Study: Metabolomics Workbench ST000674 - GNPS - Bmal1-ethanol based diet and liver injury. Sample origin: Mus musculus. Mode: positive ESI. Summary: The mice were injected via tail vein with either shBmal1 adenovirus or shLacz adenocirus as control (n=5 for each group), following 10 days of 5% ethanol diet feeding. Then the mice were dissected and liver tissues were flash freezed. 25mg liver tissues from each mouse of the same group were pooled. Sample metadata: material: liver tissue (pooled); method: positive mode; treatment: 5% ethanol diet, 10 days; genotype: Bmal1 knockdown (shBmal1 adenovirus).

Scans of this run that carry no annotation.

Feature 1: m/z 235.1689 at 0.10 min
235.168 ... 100 / 179.106 ... 18 / 218.111 ... 8 /
57.072 ... 5 / 98.971 ... 3 / 123.048 ... 2 /
217.158 ... 1 / 193.065 ... 1 / 177.086 ... 1 /
176.082 ... 1 / 157.012 ... 1 / 147.078 ... 1 /
200.102 ... 1 / 199.003 ... 1

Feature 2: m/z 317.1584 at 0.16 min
317.160 ... 100 / 256.966 ... 17 / 86.099 ... 16 /
58.067 ... 7 / 196.919 ... 5 / 272.099 ... 5 /
229.041 ... 4 / 244.063 ... 4 / 220.115 ... 2 /
298.896 ... 2 / 98.977 ... 2 / 136.921 ... 2 /
196.941 ... 2 / 256.995 ... 1

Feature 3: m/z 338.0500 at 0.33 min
177.044 ... 100 / 179.040 ... 93 / 88.067 ... 20 /
285.043 ... 17 / 71.041 ... 13 / 194.060 ... 10 /
321.231 ... 6 / 232.036 ... 5 / 232.049 ... 5 /
283.049 ... 4 / 230.044 ... 4 / 124.038 ... 4 /
196.062 ... 4 / 285.053 ... 4

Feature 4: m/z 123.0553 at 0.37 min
123.052 ... 100 / 80.049 ... 50 / 78.033 ... 19 /
53.041 ... 8 / 96.043 ... 3 / 106.026 ... 3 /
51.025 ... 2 / 79.040 ... 2

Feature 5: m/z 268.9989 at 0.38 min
186.995 ... 100 / 137.045 ... 94 / 104.994 ... 78 /
268.996 ... 66 / 112.895 ... 13 / 119.036 ... 3

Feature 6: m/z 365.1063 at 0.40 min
365.105 ... 100 / 267.099 ... 15 / 305.016 ... 9 /
168.945 ... 7 / 136.941 ... 5 / 283.129 ... 5 /
283.090 ... 4 / 264.928 ... 4 / 267.039 ... 4 /
282.991 ... 3 / 267.060 ... 3 / 283.040 ... 2 /
201.934 ... 2 / 166.955 ... 2

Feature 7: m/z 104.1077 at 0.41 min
104.109 ... 100 / 60.084 ... 34 / 58.068 ... 22 /
59.076 ... 2

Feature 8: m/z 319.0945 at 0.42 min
319.094 ... 100 / 138.938 ... 56 / 136.940 ... 33 /
220.941 ... 30 / 236.913 ... 19 / 218.942 ... 15 /
274.907 ... 7 / 94.931 ... 5 / 234.916 ... 4 /
220.902 ... 3 / 258.975 ... 2

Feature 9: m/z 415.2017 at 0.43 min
415.202 ... 100 / 316.920 ... 17 / 136.940 ... 14 /
371.138 ... 10 / 218.944 ... 8 / 234.917 ... 6 /
332.894 ... 1 / 385.156 ... 1 / 387.168 ... 1

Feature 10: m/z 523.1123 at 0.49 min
425.137 ... 100 / 137.072 ... 29 / 387.182 ... 13 /
136.084 ... 13 / 523.114 ... 7 / 279.140 ... 4

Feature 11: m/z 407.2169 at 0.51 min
390.187 ... 100 / 407.215 ... 30 / 105.071 ... 18 /
347.218 ... 14 / 106.075 ... 10 / 122.069 ... 10 /
121.064 ... 7 / 268.122 ... 6 / 123.075 ... 6 /
269.121 ... 5 / 266.100 ... 4 / 371.257 ... 4 /
389.184 ... 4 / 347.043 ... 3

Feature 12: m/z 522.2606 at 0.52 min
136.085 ... 100 / 522.260 ... 28 / 505.348 ... 27 /
462.202 ... 23 / 426.329 ... 17 / 325.115 ... 12 /
373.272 ... 11 / 163.058 ... 7 / 481.148 ... 6 /
409.145 ... 6 / 355.270 ... 5 / 299.141 ... 5 /
487.168 ... 4 / 487.305 ... 4

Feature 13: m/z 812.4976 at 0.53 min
426.140 ... 100 / 425.136 ... 75 / 387.179 ... 5 /
404.206 ... 3

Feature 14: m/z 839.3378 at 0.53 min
453.167 ... 100 / 425.136 ... 34 / 839.338 ... 12

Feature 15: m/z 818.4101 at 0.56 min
415.212 ... 100 / 432.238 ... 43 / 387.181 ... 28 /
818.411 ... 19 / 404.207 ... 15 / 119.086 ... 12 /
281.139 ... 6 / 135.080 ... 3

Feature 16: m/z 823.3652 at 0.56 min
437.194 ... 100 / 823.365 ... 24 / 409.162 ... 24

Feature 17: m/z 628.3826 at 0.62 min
214.179 ... 100 / 628.383 ... 32 / 154.122 ... 19 /
415.210 ... 9 / 196.169 ... 6 / 611.153 ... 5 /
610.375 ... 4

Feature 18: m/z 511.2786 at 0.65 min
97.077 ... 100 / 511.283 ... 97 / 440.315 ... 11 /
453.160 ... 8 / 477.122 ... 3

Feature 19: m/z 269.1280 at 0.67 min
269.127 ... 100 / 225.101 ... 27 / 254.102 ... 26 /
226.111 ... 20 / 241.135 ... 14 / 211.087 ... 14 /
224.104 ... 13 / 239.082 ... 12 / 181.087 ... 10 /
197.108 ... 9 / 196.111 ... 8 / 183.093 ... 7 /
251.200 ... 6 / 241.122 ... 5

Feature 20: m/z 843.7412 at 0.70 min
437.194 ... 100 / 415.210 ... 57 / 429.285 ... 53 /
453.168 ... 36 / 432.233 ... 35 / 421.218 ... 35 /
416.213 ... 32 / 429.304 ... 26 / 432.244 ... 22 /
455.175 ... 19 / 429.320 ... 18 / 438.189 ... 16 /
429.238 ... 12 / 393.297 ... 12

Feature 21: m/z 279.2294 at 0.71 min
98.977 ... 100 / 159.033 ... 62 / 158.996 ... 60 /
149.023 ... 40 / 279.231 ... 27 / 201.045 ... 27 /
219.052 ... 21 / 219.091 ... 15 / 219.017 ... 8 /
81.072 ... 6 / 205.084 ... 6 / 95.087 ... 5 /
67.057 ... 5 / 173.048 ... 4

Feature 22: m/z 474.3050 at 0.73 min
59.064 ... 100 / 415.213 ... 94 / 119.086 ... 75 /
457.221 ... 34 / 60.067 ... 15 / 135.080 ... 12 /
281.139 ... 12 / 429.226 ... 11 / 60.083 ... 10 /
298.270 ... 8 / 88.114 ... 7 / 133.103 ... 5 /
472.756 ... 4 / 107.086 ... 4

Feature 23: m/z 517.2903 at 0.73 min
517.293 ... 100 / 102.128 ... 80 / 103.085 ... 24 /
103.131 ... 18 / 337.120 ... 16 / 416.210 ... 13 /
457.133 ... 11 / 415.224 ... 10 / 101.108 ... 9 /
119.084 ... 9 / 418.229 ... 8 / 323.079 ... 7 /
189.007 ... 5 / 101.076 ... 4

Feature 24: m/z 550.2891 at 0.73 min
136.087 ... 100 / 550.286 ... 59 / 415.207 ... 9 /
109.073 ... 6 / 119.061 ... 6 / 533.376 ... 5 /
515.379 ... 4 / 437.197 ... 4

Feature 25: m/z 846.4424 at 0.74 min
415.210 ... 100 / 432.237 ... 40 / 846.440 ... 15 /
119.086 ... 13 / 281.139 ... 11 / 135.081 ... 5 /
397.202 ... 3 / 295.118 ... 3

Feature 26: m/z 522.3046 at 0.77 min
522.304 ... 100 / 449.147 ... 74 / 346.275 ... 29 /
393.087 ... 27 / 337.023 ... 9 / 460.178 ... 7 /
437.194 ... 7 / 505.217 ... 6 / 385.166 ... 6 /
119.048 ... 3 / 337.004 ... 3 / 194.069 ... 3 /
265.109 ... 2

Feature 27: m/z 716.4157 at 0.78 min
302.216 ... 100 / 716.417 ... 87 / 285.187 ... 40 /
415.213 ... 33 / 656.142 ... 23 / 616.170 ... 13 /
207.175 ... 11 / 189.162 ... 11 / 438.193 ... 9 /
617.171 ... 9 / 165.162 ... 9 / 432.241 ... 8 /
437.187 ... 6 / 615.182 ... 6

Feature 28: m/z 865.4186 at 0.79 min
451.207 ... 100 / 865.410 ... 24 / 437.194 ... 18 /
453.165 ... 8

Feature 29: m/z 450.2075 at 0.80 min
432.888 ... 100 / 320.921 ... 21 / 210.949 ... 15 /
450.202 ... 14 / 433.178 ... 14 / 322.919 ... 14 /
98.985 ... 14 / 208.954 ... 10 / 119.086 ... 6 /
433.151 ... 4 / 397.303 ... 4 / 405.152 ... 4 /
433.329 ... 3

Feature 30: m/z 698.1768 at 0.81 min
638.158 ... 100 / 698.180 ... 47 / 594.167 ... 20 /
521.139 ... 13 / 656.169 ... 7

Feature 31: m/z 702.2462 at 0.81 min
702.248 ... 100 / 629.183 ... 33 / 415.210 ... 15 /
615.164 ... 11 / 288.289 ... 8 / 640.173 ... 8 /
617.184 ... 6 / 684.253 ... 6 / 684.224 ... 6 /
616.161 ... 6 / 614.196 ... 6 / 616.193 ... 5 /
288.199 ... 5 / 614.144 ... 4

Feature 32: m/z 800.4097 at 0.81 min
415.211 ... 100 / 369.181 ... 61 / 432.237 ... 30 /
386.207 ... 28 / 800.408 ... 21 / 313.120 ... 14 /
119.086 ... 13 / 281.137 ... 8 / 616.179 ... 6

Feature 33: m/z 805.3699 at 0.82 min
437.193 ... 100 / 805.362 ... 30 / 391.172 ... 12

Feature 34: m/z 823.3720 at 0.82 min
437.194 ... 100 / 409.171 ... 36 / 616.180 ... 19 /
438.197 ... 13 / 408.184 ... 10 / 439.201 ... 9 /
407.187 ... 7 / 453.172 ... 4

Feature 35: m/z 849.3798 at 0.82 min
435.175 ... 100 / 437.194 ... 93 / 849.384 ... 44 /
417.217 ... 19 / 416.215 ... 17 / 415.211 ... 11 /
418.219 ... 10 / 434.242 ... 6 / 433.246 ... 6 /
435.240 ... 4 / 119.086 ... 4

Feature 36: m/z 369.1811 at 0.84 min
313.121 ... 100 / 369.184 ... 74 / 173.097 ... 20 /
257.058 ... 14 / 133.065 ... 11 / 145.101 ... 10 /
83.051 ... 9 / 175.011 ... 6 / 158.072 ... 5 /
227.050 ... 5

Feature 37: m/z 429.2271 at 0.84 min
429.227 ... 100 / 119.085 ... 76 / 133.100 ... 62 /
313.123 ... 57 / 369.177 ... 55 / 369.191 ... 30 /
318.922 ... 15 / 91.055 ... 10 / 411.290 ... 9 /
98.990 ... 8 / 394.303 ... 8 / 313.108 ... 7 /
309.170 ... 7 / 215.141 ... 6

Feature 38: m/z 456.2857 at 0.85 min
456.280 ... 100 / 88.113 ... 25 / 421.298 ... 6 /
59.063 ... 6 / 88.079 ... 4 / 421.282 ... 4 /
421.332 ... 3 / 397.201 ... 3 / 156.140 ... 2 /
353.248 ... 2 / 385.273 ... 2 / 358.957 ... 2 /
439.326 ... 2 / 439.266 ... 2

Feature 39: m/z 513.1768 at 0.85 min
513.183 ... 100 / 453.155 ... 48 / 319.085 ... 6 /
119.084 ... 5 / 415.220 ... 5 / 453.195 ... 4 /
129.108 ... 4 / 259.069 ... 4 / 217.052 ... 4 /
185.009 ... 4 / 289.076 ... 3 / 215.035 ... 3 /
98.974 ... 3 / 133.084 ... 3

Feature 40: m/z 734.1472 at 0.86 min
616.176 ... 100 / 638.157 ... 71 / 734.142 ... 54 /
674.228 ... 20 / 594.168 ... 15 / 521.140 ... 9 /
656.168 ... 5 / 438.196 ... 4 / 617.182 ... 4 /
437.190 ... 3

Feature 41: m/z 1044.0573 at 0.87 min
616.175 ... 100 / 1044.058 ... 28 / 614.180 ... 11

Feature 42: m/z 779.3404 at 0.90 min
437.194 ... 100 / 365.136 ... 92 / 617.177 ... 45 /
779.334 ... 24 / 616.177 ... 22 / 618.182 ... 9 /
675.234 ... 7 / 674.203 ... 6 / 632.174 ... 6 /
719.257 ... 4

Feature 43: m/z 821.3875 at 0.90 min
407.182 ... 100 / 437.193 ... 98 / 821.385 ... 39 /
453.167 ... 5 / 616.177 ... 3

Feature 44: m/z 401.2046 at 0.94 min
401.205 ... 100 / 59.062 ... 54 / 88.114 ... 48 /
234.117 ... 19 / 89.118 ... 16 / 384.198 ... 10 /
187.111 ... 9 / 133.066 ... 9 / 134.065 ... 7 /
341.106 ... 7 / 188.111 ... 6 / 119.083 ... 4 /
233.123 ... 4 / 170.102 ... 4

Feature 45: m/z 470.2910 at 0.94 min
470.293 ... 100 / 453.342 ... 38 / 74.100 ... 20 /
102.129 ... 11 / 327.205 ... 9 / 215.203 ... 7 /
417.335 ... 5 / 177.116 ... 3

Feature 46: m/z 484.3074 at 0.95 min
484.304 ... 100 / 88.114 ... 29 / 100.114 ... 7 /
425.104 ... 7 / 251.133 ... 3 / 133.064 ... 3 /
397.196 ... 2 / 263.124 ... 2 / 424.109 ... 2 /
327.202 ... 1 / 88.077 ... 1

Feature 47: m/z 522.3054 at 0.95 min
449.151 ... 100 / 505.223 ... 71 / 522.304 ... 52 /
393.089 ... 35 / 105.070 ... 17 / 346.278 ... 14 /
385.162 ... 12 / 265.107 ... 10 / 337.023 ... 10 /
119.050 ... 7 / 425.113 ... 5 / 399.133 ... 5 /
260.992 ... 4 / 479.198 ... 3

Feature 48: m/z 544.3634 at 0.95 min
544.358 ... 100 / 484.118 ... 40 / 88.113 ... 27 /
440.134 ... 10 / 422.117 ... 8 / 425.108 ... 7 /
184.073 ... 6 / 439.117 ... 4 / 412.135 ... 4 /
185.079 ... 4 / 230.252 ... 4 / 407.086 ... 3 /
471.121 ... 3 / 469.095 ... 3

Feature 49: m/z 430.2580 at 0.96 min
430.259 ... 100 / 133.064 ... 87 / 251.127 ... 71 /
88.114 ... 58 / 385.205 ... 20 / 413.204 ... 17 /
279.122 ... 12 / 415.241 ... 10 / 263.125 ... 5 /
88.077 ... 4 / 119.087 ... 4 / 118.127 ... 4 /
151.075 ... 3

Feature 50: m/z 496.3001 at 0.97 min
100.113 ... 100 / 263.121 ... 49 / 397.202 ... 43 /
479.361 ... 25 / 436.157 ... 21 / 83.088 ... 21 /
437.191 ... 16 / 213.158 ... 15 / 438.211 ... 11 /
88.116 ... 10 / 320.201 ... 9 / 55.061 ... 8 /
479.238 ... 6 / 320.184 ... 5

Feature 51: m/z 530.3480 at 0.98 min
530.347 ... 100 / 474.148 ... 11 / 88.114 ... 10 /
74.099 ... 9 / 132.138 ... 6 / 184.074 ... 4 /
473.143 ... 3 / 261.111 ... 3 / 471.102 ... 3 /
471.120 ... 3 / 457.273 ... 2 / 425.234 ... 2 /
263.128 ... 1 / 230.248 ... 1

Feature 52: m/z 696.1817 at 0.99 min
636.159 ... 100 / 696.179 ... 51 / 592.174 ... 23 /
519.146 ... 9 / 654.167 ... 7 / 660.141 ... 3

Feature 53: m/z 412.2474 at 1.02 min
100.114 ... 100 / 412.249 ... 96 / 395.194 ... 11 /
377.240 ... 9 / 83.089 ... 6 / 88.113 ... 5 /
55.057 ... 5 / 371.172 ... 5

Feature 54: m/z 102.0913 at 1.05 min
60.048 ... 100 / 102.094 ... 97 / 60.086 ... 17 /
58.069 ... 7 / 74.100 ... 7

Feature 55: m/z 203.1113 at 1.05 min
82.999 ... 100 / 143.055 ... 78 / 101.008 ... 76 /
203.114 ... 39 / 143.021 ... 38 / 143.036 ... 29 /
143.065 ... 12 / 186.114 ... 9 / 161.061 ... 4 /
147.115 ... 4

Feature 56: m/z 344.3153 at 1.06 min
327.080 ... 100 / 327.009 ... 31 / 344.314 ... 19 /
98.986 ... 17 / 250.995 ... 14 / 174.992 ... 12 /
153.067 ... 10 / 215.034 ... 7 / 295.221 ... 6 /
327.251 ... 4 / 303.144 ... 4 / 277.215 ... 3 /
228.096 ... 3

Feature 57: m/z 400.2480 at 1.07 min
88.114 ... 100 / 400.250 ... 45 / 233.119 ... 28 /
133.065 ... 28 / 383.188 ... 10 / 187.112 ... 9 /
249.111 ... 5 / 337.182 ... 5 / 88.077 ... 5 /
159.118 ... 4 / 119.084 ... 4 / 300.165 ... 3

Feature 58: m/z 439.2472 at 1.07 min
119.085 ... 100 / 368.296 ... 65 / 386.319 ... 59 /
261.113 ... 41 / 263.128 ... 35 / 239.146 ... 26 /
133.062 ... 10

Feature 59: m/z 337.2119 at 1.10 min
337.214 ... 100 / 59.065 ... 100 / 133.065 ... 28 /
157.102 ... 15 / 187.113 ... 14 / 159.124 ... 9 /
279.092 ... 8 / 142.074 ... 4 / 277.098 ... 4 /
236.139 ... 4

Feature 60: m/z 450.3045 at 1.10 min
450.307 ... 100 / 239.235 ... 14 / 194.065 ... 14 /
433.177 ... 11 / 141.020 ... 8 / 257.246 ... 7 /
433.155 ... 6 / 321.027 ... 5 / 274.289 ... 5 /
159.029 ... 4 / 302.130 ... 3 / 433.140 ... 3 /
85.035 ... 3 / 433.226 ... 2

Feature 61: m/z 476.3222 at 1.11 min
476.322 ... 100 / 335.258 ... 18 / 300.290 ... 15 /
194.066 ... 13 / 141.020 ... 8 / 265.254 ... 6 /
283.261 ... 5 / 459.285 ... 4 / 159.031 ... 3 /
441.281 ... 3 / 359.264 ... 3 / 113.025 ... 3 /
423.278 ... 3 / 247.243 ... 2

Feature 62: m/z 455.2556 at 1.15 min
455.253 ... 100 / 59.063 ... 41 / 384.308 ... 25 /
402.321 ... 19 / 320.248 ... 9 / 438.337 ... 8 /
402.298 ... 8 / 384.291 ... 6 / 420.325 ... 4 /
384.331 ... 4 / 366.317 ... 4 / 338.268 ... 4 /
413.078 ... 3 / 335.148 ... 2

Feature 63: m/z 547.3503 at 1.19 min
547.347 ... 100 / 184.073 ... 25 / 186.077 ... 16 /
185.076 ... 14 / 187.081 ... 4 / 529.337 ... 3 /
361.274 ... 2 / 125.000 ... 1 / 502.295 ... 1

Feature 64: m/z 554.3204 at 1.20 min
385.272 ... 100 / 413.277 ... 61 / 479.184 ... 37 /
170.057 ... 35 / 542.318 ... 27 / 503.188 ... 24 /
537.326 ... 24 / 184.069 ... 20 / 365.227 ... 12 /
496.333 ... 12 / 519.396 ... 11 / 507.244 ... 11 /
503.207 ... 11 / 413.255 ... 10

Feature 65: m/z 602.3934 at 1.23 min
544.340 ... 100 / 184.073 ... 38 / 602.389 ... 13 /
526.327 ... 4

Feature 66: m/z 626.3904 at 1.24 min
568.340 ... 100 / 184.073 ... 34 / 626.390 ... 13 /
503.189 ... 5 / 566.305 ... 4

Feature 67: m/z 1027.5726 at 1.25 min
1027.577 ... 100 / 526.293 ... 60 / 385.274 ... 36 /
502.290 ... 34 / 361.274 ... 22 / 616.182 ... 2

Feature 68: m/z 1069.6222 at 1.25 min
544.340 ... 100 / 1069.625 ... 61 / 568.340 ... 33 /
184.074 ... 11

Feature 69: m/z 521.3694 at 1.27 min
184.074 ... 100 / 185.077 ... 33 / 503.331 ... 11 /
125.001 ... 6

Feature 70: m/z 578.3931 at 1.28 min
520.339 ... 100 / 184.074 ... 42 / 578.394 ... 13 /
451.163 ... 4 / 502.330 ... 4 / 561.279 ... 3

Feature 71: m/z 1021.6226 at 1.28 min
520.338 ... 100 / 1021.622 ... 41 / 544.340 ... 16 /
184.074 ... 11

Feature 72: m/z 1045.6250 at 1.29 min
544.339 ... 100 / 520.339 ... 78 / 1045.620 ... 75 /
184.073 ... 15 / 568.334 ... 5

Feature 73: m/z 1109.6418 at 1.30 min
1109.650 ... 100 / 566.319 ... 11 / 616.176 ... 4 /
507.246 ... 2 / 590.323 ... 2 / 542.317 ... 2 /
531.246 ... 2 / 483.255 ... 1 / 544.348 ... 1 /
1087.664 ... 1 / 617.171 ... 1 / 568.335 ... 1

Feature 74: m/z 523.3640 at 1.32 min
184.074 ... 100 / 186.077 ... 73 / 185.077 ... 65 /
505.338 ... 19 / 187.081 ... 18 / 127.004 ... 5 /
124.999 ... 4 / 86.100 ... 4 / 337.278 ... 4 /
478.287 ... 3

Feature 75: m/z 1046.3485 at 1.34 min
616.177 ... 100 / 1046.345 ... 69 / 544.340 ... 6 /
545.344 ... 5 / 520.340 ... 3

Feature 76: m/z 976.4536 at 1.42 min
616.176 ... 100 / 674.231 ... 27 / 976.458 ... 20 /
617.171 ... 5 / 748.318 ... 3

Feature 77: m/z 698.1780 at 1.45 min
638.158 ... 100 / 698.178 ... 48 / 594.167 ... 20 /
521.140 ... 12 / 656.169 ... 7

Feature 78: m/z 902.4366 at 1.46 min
616.176 ... 100 / 674.225 ... 26 / 902.436 ... 14

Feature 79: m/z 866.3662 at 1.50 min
866.365 ... 100 / 638.158 ... 99 / 594.170 ... 12 /
521.138 ... 9 / 656.168 ... 8

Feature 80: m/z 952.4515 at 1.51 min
616.176 ... 100 / 952.445 ... 31 / 674.238 ... 28 /
624.171 ... 7 / 623.186 ... 6 / 624.213 ... 6 /
614.219 ... 4 / 568.337 ... 3

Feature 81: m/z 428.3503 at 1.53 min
368.198 ... 100 / 367.198 ... 13 / 187.076 ... 12 /
428.356 ... 8 / 355.258 ... 7 / 393.337 ... 5 /
299.191 ... 4 / 243.138 ... 4 / 411.305 ... 3 /
100.112 ... 3

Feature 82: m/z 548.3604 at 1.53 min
548.362 ... 100 / 184.073 ... 37 / 185.077 ... 16 /
186.078 ... 10 / 530.352 ... 5 / 125.001 ... 2 /
503.235 ... 2

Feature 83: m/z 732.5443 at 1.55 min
732.548 ... 100 / 547.338 ... 13 / 133.087 ... 3 /
614.182 ... 3 / 184.073 ... 2 / 177.111 ... 2 /
715.515 ... 2 / 221.141 ... 2 / 714.424 ... 1 /
309.187 ... 1 / 674.395 ... 1 / 568.244 ... 1 /
616.201 ... 1 / 518.319 ... 1

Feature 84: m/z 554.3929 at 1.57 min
496.340 ... 100 / 184.073 ... 15 / 554.390 ... 14 /
478.328 ... 7

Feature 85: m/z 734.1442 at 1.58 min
616.174 ... 100 / 638.159 ... 32 / 734.147 ... 24 /
674.229 ... 19 / 496.340 ... 16 / 518.314 ... 7 /
594.175 ... 5 / 594.154 ... 4 / 521.133 ... 3

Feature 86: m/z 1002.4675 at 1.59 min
616.176 ... 100 / 674.227 ... 24 / 1002.465 ... 17 /
991.678 ... 6

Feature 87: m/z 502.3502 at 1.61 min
502.347 ... 100 / 443.274 ... 49 / 361.273 ... 12 /
313.275 ... 5 / 399.247 ... 4 / 104.108 ... 4 /
161.018 ... 3 / 319.279 ... 2

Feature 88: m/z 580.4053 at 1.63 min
522.355 ... 100 / 184.074 ... 60 / 504.343 ... 4

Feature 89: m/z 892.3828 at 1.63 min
892.385 ... 100 / 638.157 ... 94 / 594.167 ... 13 /
656.172 ... 7 / 521.143 ... 6

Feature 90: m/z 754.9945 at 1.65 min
518.320 ... 100 / 496.340 ... 69 / 754.990 ... 35 /
459.248 ... 20 / 184.073 ... 11 / 522.348 ... 9 /
497.337 ... 8 / 478.332 ... 7 / 519.329 ... 4 /
104.109 ... 3

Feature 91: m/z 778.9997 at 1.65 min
518.320 ... 100 / 544.340 ... 37 / 459.250 ... 23 /
485.263 ... 14 / 519.326 ... 12 / 617.178 ... 8 /
496.344 ... 6 / 104.105 ... 4 / 146.987 ... 3 /
719.277 ... 3
